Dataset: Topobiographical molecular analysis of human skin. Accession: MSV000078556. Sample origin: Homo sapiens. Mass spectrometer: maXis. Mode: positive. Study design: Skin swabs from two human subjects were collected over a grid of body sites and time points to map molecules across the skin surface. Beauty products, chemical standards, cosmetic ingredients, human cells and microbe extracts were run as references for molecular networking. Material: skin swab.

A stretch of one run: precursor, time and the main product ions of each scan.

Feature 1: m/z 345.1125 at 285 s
strong (>30%): 163.0741
medium (5-30%): 105.0321 106.0356 164.0767 173.0919 213.1305 240.2384
weak (<5%): 114.9841 130.9986 135.0064 155.0663 158.0679 241.2314 269.1020 285.0316 307.2355 309.2076 312.0705

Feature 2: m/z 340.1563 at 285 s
strong (>30%): 163.0745 177.0895 338.1068
medium (5-30%): 105.0324 129.0526 137.1284 141.0889 178.0930 195.0699 201.1113 213.0867 221.1573 227.1581 233.0631 238.0490 240.2333 254.2459 322.3200

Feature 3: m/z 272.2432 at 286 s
strong (>30%): 254.2468
medium (5-30%): 89.0555 109.1046 121.0659 129.0895 134.1046 195.1337 201.1702 211.0223 219.1335 219.2083 224.2328 225.2412 229.2163 236.2368 237.1839 255.2462 257.2471

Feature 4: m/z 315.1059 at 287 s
strong (>30%): 149.0583
medium (5-30%): 105.0332 106.0343 121.1026 125.1356 142.1227 145.0626 150.0606 151.0594 184.1180 195.0476 195.1017 208.1096 229.0918 267.1063 283.1949 297.1541 313.2038

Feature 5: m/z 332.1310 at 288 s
strong (>30%): 105.0313 149.0583
medium (5-30%): 106.0353 150.0598 242.0007
weak (<5%): 109.0651 120.0834 127.1071 135.1149 139.0323 148.8997 210.0097 228.1598 251.2358 278.2217 296.2293 313.2374 316.2834

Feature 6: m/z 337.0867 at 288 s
strong (>30%): 335.2165
medium (5-30%): 97.0655 109.0963 125.0221 127.1519 139.0769 149.1270 151.0594 165.1631 170.1546 183.1373 185.0905 220.0822 247.1558 277.1738 306.1768 334.2937 335.1792

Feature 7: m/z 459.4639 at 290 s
strong (>30%): 230.2467
medium (5-30%): 173.0926 231.2500 235.2047 241.1578 297.2230 336.1841 361.0554 371.1781 457.2360
weak (<5%): 105.0295 114.0628 212.2312 242.1647 257.1060 295.2277 383.1589 425.3082

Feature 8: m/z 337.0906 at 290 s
strong (>30%): 125.0978 334.2920 335.2177
medium (5-30%): 107.0831 111.1137 119.0834 151.0961 171.1156 175.0363 180.0856 184.1666 195.1004 229.0888 245.0879 250.2473 255.1587 317.2900 335.2959

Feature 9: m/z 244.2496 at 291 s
strong (>30%): 103.0543 121.0613 134.1046 135.0849 137.0585 141.0865 149.1279 151.1108 153.1116 173.0809 183.9050 189.1099 207.1328 226.2521 227.1789 229.1520 229.2182 242.0905

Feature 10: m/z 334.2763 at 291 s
strong (>30%): 149.0583
medium (5-30%): 105.0331 150.0598 151.0937 215.0238 223.0733 233.0751 249.1603 274.0656 316.2816 332.3125
weak (<5%): 106.0387 121.0961 163.0290 183.1351 227.0681 239.1207 270.0942

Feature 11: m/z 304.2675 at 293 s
strong (>30%): 113.0597 122.0779 256.2638 268.2597 285.2750 286.2722
medium (5-30%): 107.0692 124.0703 147.1171 199.1675 202.0849 209.1779 232.1472 237.0989 252.1726 252.2326 255.0634 287.2794

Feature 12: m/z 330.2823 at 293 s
strong (>30%): 149.0583
medium (5-30%): 98.9835 105.0324 106.0335 150.0589 199.0693 264.2706 279.2320 293.2055 294.2740 295.2797
weak (<5%): 93.0717 105.0682 123.0736 148.9847 311.1788 315.1722 328.2697

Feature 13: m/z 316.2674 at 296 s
strong (>30%): 105.0319 149.0584
medium (5-30%): 125.0577 125.0942 125.1266 133.0957 149.0113 149.0332 150.0610 153.1214 171.1037 187.0621 241.1046 262.2499 280.2594 281.1800 298.2717 313.8605

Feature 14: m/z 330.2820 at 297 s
strong (>30%): 149.0584
medium (5-30%): 105.0325 150.0606 294.2772 295.2787
weak (<5%): 264.2639 312.2855

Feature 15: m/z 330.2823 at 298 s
strong (>30%): 149.0582 294.2767
medium (5-30%): 105.0320 150.0587 262.2524 264.2670 295.2829 312.2917 313.2929
weak (<5%): 106.0345 123.1165 211.2042

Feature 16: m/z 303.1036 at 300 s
strong (>30%): 101.0548 113.0563 114.0627 117.0891 125.0954 145.1223 147.1170 149.0913 163.0846 199.0635 227.0558 257.0770 261.1028 263.0823 285.2392 285.2804 287.2018 288.1997

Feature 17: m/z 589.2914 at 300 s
strong (>30%): 213.1085 227.1270 383.2044 401.2151 415.2313 553.3011 571.3106
medium (5-30%): 125.0956 157.0848 245.1386 337.1010 397.2188 398.2198 402.2171 416.2316 535.2907 554.3077 572.3080

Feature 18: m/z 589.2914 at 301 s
strong (>30%): 227.1261 383.2049 401.2163 415.2314 553.2993 571.3063
medium (5-30%): 97.0994 213.1106 228.1281 337.1003 379.2124 384.2025 397.2176 398.2243 402.2177 535.2949 554.3054 572.3100

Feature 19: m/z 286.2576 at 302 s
strong (>30%): 268.2615 269.2645
medium (5-30%): 103.0731 135.1150 138.0963 224.1386 238.2525 239.1483 250.2498 251.2485 270.2119 270.2708
weak (<5%): 113.1283 121.0987 203.1802 205.0350 225.0742 284.2767

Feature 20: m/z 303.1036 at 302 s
strong (>30%): 112.0461 113.0586 127.0713 163.0721 180.0723 182.0842 185.0445 189.1208 220.0940 221.1867 237.1142 248.1414 255.1968 262.1064 263.0762 280.1020 285.2768 285.3269

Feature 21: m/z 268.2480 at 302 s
strong (>30%): 137.0958 141.1290 151.0228 152.9936 211.2043 224.1951 233.1996 235.1685 238.2547 245.9633 247.0861 247.2184 250.2466 251.1991 251.2611 252.2011 253.0796 266.1713

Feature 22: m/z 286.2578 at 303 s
strong (>30%): 268.2616
medium (5-30%): 107.0831 117.0904 131.0827 139.1074 149.1327 173.1292 181.0822 199.0637 209.1261 235.1772 238.2504 239.2549 250.2502 251.2525 253.1428 269.2659 284.2918

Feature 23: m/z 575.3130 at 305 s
strong (>30%): 227.1265 245.1332 261.1089 337.1024 365.1351 369.2246 387.2370 388.2386 415.2307 539.3198 557.3292 558.3314
medium (5-30%): 125.0943 366.1387 455.2617 540.3242 541.3061 555.3499

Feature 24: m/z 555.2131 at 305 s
strong (>30%): 91.0554 95.0810 113.0712 123.0846 160.9943 163.0713 165.1248 221.1216 289.1681 314.2022 337.0995 345.2188 435.2096 495.2182 519.3224 535.3268 537.3332 550.1248

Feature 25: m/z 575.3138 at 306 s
strong (>30%): 227.1254 337.1028 369.2274 387.2353 415.2309 539.3218 557.3320
medium (5-30%): 125.0946 171.1015 245.1356 261.1117 365.1306 399.2341 416.2301 455.2690 540.3198 558.3333 559.3280

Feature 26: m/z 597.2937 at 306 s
strong (>30%): 337.1090 365.1371 595.3462
medium (5-30%): 119.0834 185.1224 207.1299 209.0611 211.0743 245.1347 261.1168 281.1445 299.1384 342.2223 361.2595 415.2158 431.2414 441.2740 495.2314

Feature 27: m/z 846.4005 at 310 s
strong (>30%): 119.0844 415.2101 437.1903
medium (5-30%): 120.0880 135.0791 281.1382 416.2137 432.2375 433.2406 434.2391 438.1975
weak (<5%): 108.0875 129.0518 133.0642 282.1393 295.1115 417.2177

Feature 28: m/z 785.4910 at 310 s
strong (>30%): 268.2626 371.3248 372.3281
medium (5-30%): 109.0279 152.9912 164.1199 194.1215 195.1006 208.1098 269.2636 365.1332 415.2083 423.1959 437.1873 438.1945 451.2152 535.1986 782.3363

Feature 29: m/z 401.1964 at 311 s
strong (>30%): 201.1105 273.1661
medium (5-30%): 101.0582 102.0556 111.0419 111.0801 112.0440 121.1009 129.0538 130.0559 163.0740 183.1001 202.1136 239.1434 255.1589 275.1825 347.2025 393.1194

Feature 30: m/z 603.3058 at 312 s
strong (>30%): 227.1254 365.1319 397.2214 415.2315 416.2341 567.3130 585.3254
medium (5-30%): 125.0945 245.1373 261.1086 365.1773 366.1374 398.2224 551.3164 568.3231 569.3115 586.3320 587.3409

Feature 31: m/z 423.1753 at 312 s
strong (>30%): 91.0535 95.0772 127.0712 133.0843 153.0969 157.1030 183.0970 205.1346 239.1175 249.1226 251.0878 283.1347 296.1986 305.1306 306.1838 333.2160 404.2249 421.2832

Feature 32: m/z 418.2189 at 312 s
strong (>30%): 401.2141
medium (5-30%): 101.0579 111.0421 116.0497 130.0536 133.1095 135.0803 149.0207 172.1158 209.0514 209.1492 291.1913 305.1271 305.1842 400.0680 402.2139 403.2182 416.2991

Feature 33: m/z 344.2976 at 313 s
strong (>30%): 163.0744 308.2931
medium (5-30%): 105.0323 225.2209 278.2829 291.2661 309.2961 310.2950 326.3036
weak (<5%): 164.0779 226.2248 242.2449 276.2667 279.2845 306.2733 327.3131

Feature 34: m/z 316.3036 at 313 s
strong (>30%): 105.0310 149.0582
medium (5-30%): 106.0476 106.0835 111.0801 134.0678 150.0586 183.0728 200.1114 221.1897 226.0835 248.1133 253.0891 261.2253 265.0114 265.9832 269.2617 280.2265

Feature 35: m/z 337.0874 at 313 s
strong (>30%): 335.2186
medium (5-30%): 95.0830 127.0085 135.1311 151.0668 151.0937 165.0917 198.1783 218.1047 257.9835 259.1700 273.1908 296.2842 305.1758 314.0579 315.0417 335.1231 335.1780

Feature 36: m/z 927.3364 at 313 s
strong (>30%): 119.0834 143.0843 175.1126 184.0668 191.1057 193.0992 315.9457 344.3183 417.1860 418.1876 419.2047 454.2734 455.4480 531.3530 923.0125 923.4396 924.0117 924.4326

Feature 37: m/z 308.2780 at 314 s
strong (>30%): 109.0631 125.0911 132.0497 136.0804 151.1450 161.0978 177.1231 190.0653 209.0836 214.1559 235.1376 239.2375 250.0839 255.1778 263.2213 283.1582 291.1987 293.2974

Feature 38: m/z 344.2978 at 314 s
strong (>30%): 105.0312 163.0728 308.2932
medium (5-30%): 93.0556 106.0323 107.0694 121.0615 145.0649 164.0789 197.1255 225.2160 278.2789 292.2744 302.1304 303.8192 309.2961 326.3074 327.3087

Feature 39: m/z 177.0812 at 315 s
strong (>30%): 105.0321
medium (5-30%): 106.0360 123.0420
weak (<5%): 104.8726 115.0853 117.0699 124.0447 135.0437 141.0533 157.0456

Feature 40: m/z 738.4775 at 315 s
strong (>30%): 344.3122
medium (5-30%): 157.0606 278.2807 288.2743 290.2780 306.2785 308.2940 309.2958 326.3056 345.3177 395.1965 417.1870 418.1844
weak (<5%): 94.0371 95.0851 105.0356 108.0832 347.2127

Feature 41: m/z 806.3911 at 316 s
strong (>30%): 177.0894 417.1872
medium (5-30%): 105.0315 178.0929 377.1912 395.2076 396.2050 412.2281
weak (<5%): 101.0578 129.0523 179.1102 201.1124 227.0558 228.1235 413.2283 418.1892 573.0683 638.7246

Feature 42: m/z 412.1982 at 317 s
strong (>30%): 177.0897
medium (5-30%): 105.0329 178.0927 195.1002 201.1111 273.1666 377.1948 379.2395
weak (<5%): 97.1079 106.0396 123.0414 125.0644 152.0139 215.0529 271.1276 303.1542 378.1920 378.3212

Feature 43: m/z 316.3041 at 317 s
strong (>30%): 149.0582 255.2309
medium (5-30%): 88.0732 105.0321 106.0852 150.0623 256.2334
weak (<5%): 151.0610 279.9222 313.1178

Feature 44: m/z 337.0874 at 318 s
strong (>30%): 335.2182
medium (5-30%): 97.0981 105.0743 109.0984 111.0801 116.9989 134.9971 151.1145 159.0778 181.0875 187.1491 200.0973 225.0443 249.2011 277.2145 308.0722 316.1648 319.2230

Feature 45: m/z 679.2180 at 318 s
strong (>30%): 337.1030 365.1338
medium (5-30%): 197.1384 316.3203 338.1049 339.1022 366.1367 367.1447
weak (<5%): 107.0810 125.0600 131.0873 141.0723 149.0502 229.0737 244.1239 356.1834 488.2477 560.7424

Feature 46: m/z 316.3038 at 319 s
strong (>30%): 149.0581
medium (5-30%): 105.0322 106.0860 150.0619 197.0574 255.2289 301.2183 314.3052
weak (<5%): 137.0957 147.1147 155.1074 165.1299 191.0180 235.0813 256.1186 257.2462 261.1769 280.2372

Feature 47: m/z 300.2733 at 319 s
strong (>30%): 282.2777
medium (5-30%): 252.2668 264.2663 283.2804
weak (<5%): 257.2464

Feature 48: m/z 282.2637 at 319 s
strong (>30%): 95.0820 96.0879 139.1097 143.1413 157.0954 174.9862 177.0965 243.2393 252.2658 261.2361 264.2671 265.2540 267.2719
medium (5-30%): 123.1154 135.1139 163.1442 165.0762 243.0892

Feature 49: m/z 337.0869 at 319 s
strong (>30%): 335.2183
medium (5-30%): 121.1008 130.0739 135.1149 142.1250 145.0625 170.1468 171.1103 179.0651 184.1665 185.0931 185.1851 191.1026 212.0805 283.1647 284.1357 302.1787 321.2401

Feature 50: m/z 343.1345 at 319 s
strong (>30%): 105.0312 163.0741
medium (5-30%): 106.0359 129.0511 164.0772 221.1186 240.2425 241.1446 260.2331 289.1748 325.2011 325.2543
weak (<5%): 121.0614 123.0823 167.1030 252.0084 279.1875 341.2134

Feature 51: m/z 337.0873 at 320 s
strong (>30%): 335.2168
medium (5-30%): 97.1000 137.0537 141.0296 150.9787 164.1502 167.1106 189.9499 197.1522 199.1897 207.1395 259.1565 281.2308 297.1709 311.0593 318.1402 321.3861 329.6650

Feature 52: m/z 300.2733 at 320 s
strong (>30%): 282.2767
medium (5-30%): 93.0730 113.0584 121.0964 135.1171 162.0985 163.0719 181.0874 239.1142 252.2638 257.2433 258.2517 264.2718 265.2617 275.2550 276.2564 283.2828 284.2785

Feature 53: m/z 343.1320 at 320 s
strong (>30%): 163.0735
medium (5-30%): 105.0325 109.1045 155.1057 164.0771 185.0957 201.1616 210.1104 261.1029 289.1902 325.2000 325.3151
weak (<5%): 151.0739 159.0752 190.1199 311.2243 339.1137 341.1377

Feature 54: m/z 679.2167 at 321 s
strong (>30%): 337.1027 365.1335
medium (5-30%): 334.0894 338.1045 362.3227 366.1391 522.2375
weak (<5%): 107.0833 149.0564 153.0205 191.1053 267.1677 303.1401 335.2221 339.1097 362.6683 508.5930 525.2359

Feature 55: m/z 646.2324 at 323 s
strong (>30%): 149.0583 315.1216 337.1033
medium (5-30%): 105.0322 150.0612 316.1246 332.1480

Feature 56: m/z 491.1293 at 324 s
strong (>30%): 334.0944
medium (5-30%): 105.0312 149.0576 267.0526 335.0962 336.0870 371.0770 389.0861 475.1060 476.1085
weak (<5%): 286.0580

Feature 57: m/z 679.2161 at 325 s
strong (>30%): 337.1021 365.1337
medium (5-30%): 338.1082 366.1357
weak (<5%): 149.0567 367.1375 367.2051

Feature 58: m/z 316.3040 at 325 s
strong (>30%): 149.0583
medium (5-30%): 105.0326 150.0614
weak (<5%): 106.0356

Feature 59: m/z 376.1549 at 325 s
strong (>30%): 105.0318 149.0588
medium (5-30%): 106.0357 122.1049 150.0614 151.0642 177.1653 181.0901 205.0718 264.2802 299.1862 351.2065 356.3145 359.1875 361.2856
weak (<5%): 119.0789 261.1801 267.1581

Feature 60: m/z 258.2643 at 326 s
strong (>30%): 105.0329 125.0932 163.0742 240.2676
medium (5-30%): 95.0849 101.0618 103.0744 123.1154 133.0406 133.0636 153.1225 177.0621 181.1543 189.1630 191.9996 241.1415 243.1556 256.2651

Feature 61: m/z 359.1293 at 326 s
strong (>30%): 105.0322 163.0739
medium (5-30%): 106.0351 116.0515 149.0560 164.0776 293.0486
weak (<5%): 114.9669 130.0898 142.1226 143.1055 150.0616 151.0642 177.1600 185.1147 221.0919 267.1581 340.7596

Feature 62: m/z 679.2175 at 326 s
strong (>30%): 337.1026 365.1340 366.1373
medium (5-30%): 338.1083
weak (<5%): 105.0396 163.0709 164.0789 202.1272 352.0677 367.1400 391.0956 412.2441 425.7795 449.2907 471.7870 491.2856 558.2496 561.2858

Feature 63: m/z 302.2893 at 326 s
strong (>30%): 284.2926
medium (5-30%): 254.2851 266.2851 269.2013 285.2940 286.3014
weak (<5%): 111.1135 113.0880 137.0235 137.1304 138.0237 156.1052 163.1430 164.0763 167.0309 173.1500 258.2483 261.1128

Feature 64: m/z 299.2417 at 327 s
strong (>30%): 257.2441 284.2920
medium (5-30%): 109.1015 111.1121 134.1091 135.1133 155.1408 165.1251 199.1673 239.2408 240.2612 241.1515 254.1939 254.2822 258.2817 275.2568 290.2034 297.2194

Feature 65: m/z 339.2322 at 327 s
strong (>30%): 337.1030

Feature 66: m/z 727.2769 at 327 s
strong (>30%): 91.0518 93.0717 133.0979 143.0846 169.1003 183.1156 227.1637 229.0494 310.1693 337.1016 338.1094 346.1996 347.2125 411.2327 487.2268 647.3134 707.3826 724.3682

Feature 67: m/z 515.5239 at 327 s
strong (>30%): 258.2778 329.2119
medium (5-30%): 115.0181 143.0135 144.0179 161.0194 172.1164 196.1207 211.1261 241.0766 256.1407 259.2809 326.8517 331.2146 360.1715 377.2119 477.1048 495.3546

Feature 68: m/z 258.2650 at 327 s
strong (>30%): 103.0749 105.0327 117.0884 121.0986 123.1111 125.0923 126.1071 132.0793 133.0843 148.0664 149.1303 150.1396 163.0740 210.1913 210.2230 240.2652 241.2699 256.2627

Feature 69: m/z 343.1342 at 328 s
strong (>30%): 105.0322 163.0737
medium (5-30%): 106.0379 129.0172 164.0795 169.9835 183.9427 327.2455 339.1177 343.1383
weak (<5%): 99.0434 129.0692 139.1121 161.9013 163.1407 177.0437 276.1926 317.1555

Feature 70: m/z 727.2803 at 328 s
strong (>30%): 111.0774 147.1196 169.0930 181.0983 211.1320 225.1589 259.0959 275.1946 337.0969 341.2262 416.2491 445.2599 507.2582 511.3907 558.0105 661.1992 693.3567 725.4388

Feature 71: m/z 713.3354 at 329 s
strong (>30%): 121.0965 130.0559 201.1109 273.1746 441.2028 495.2495 711.4047
medium (5-30%): 119.0877 163.0746 205.0862 313.1691 373.2224 379.2035 380.8972 602.3262 641.3054 675.3918 692.3844

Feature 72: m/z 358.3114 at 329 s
strong (>30%): 163.0740
medium (5-30%): 105.0326 164.0782 322.3109 323.3149 356.2802
weak (<5%): 106.0368 112.0777 116.0568 123.0405 149.0628 155.0613 208.0207 239.2405 283.0478 292.2971 322.2138 330.1925

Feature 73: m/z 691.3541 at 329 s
strong (>30%): 111.0421 201.1092 273.1696 274.1714 401.2144 473.2728 601.3215 602.3226 673.3824
medium (5-30%): 101.0594 129.0538 183.0977 275.1790 402.2193 474.2742 475.2781 674.3833 675.3824

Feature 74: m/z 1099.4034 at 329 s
strong (>30%): 193.0950 193.1263 213.1233 219.1117 263.1761 265.1764 289.1648 477.2662 537.2856 619.2867 679.3041 713.3611 799.3525 800.3623 859.3803 979.4420 980.4213 1058.3256
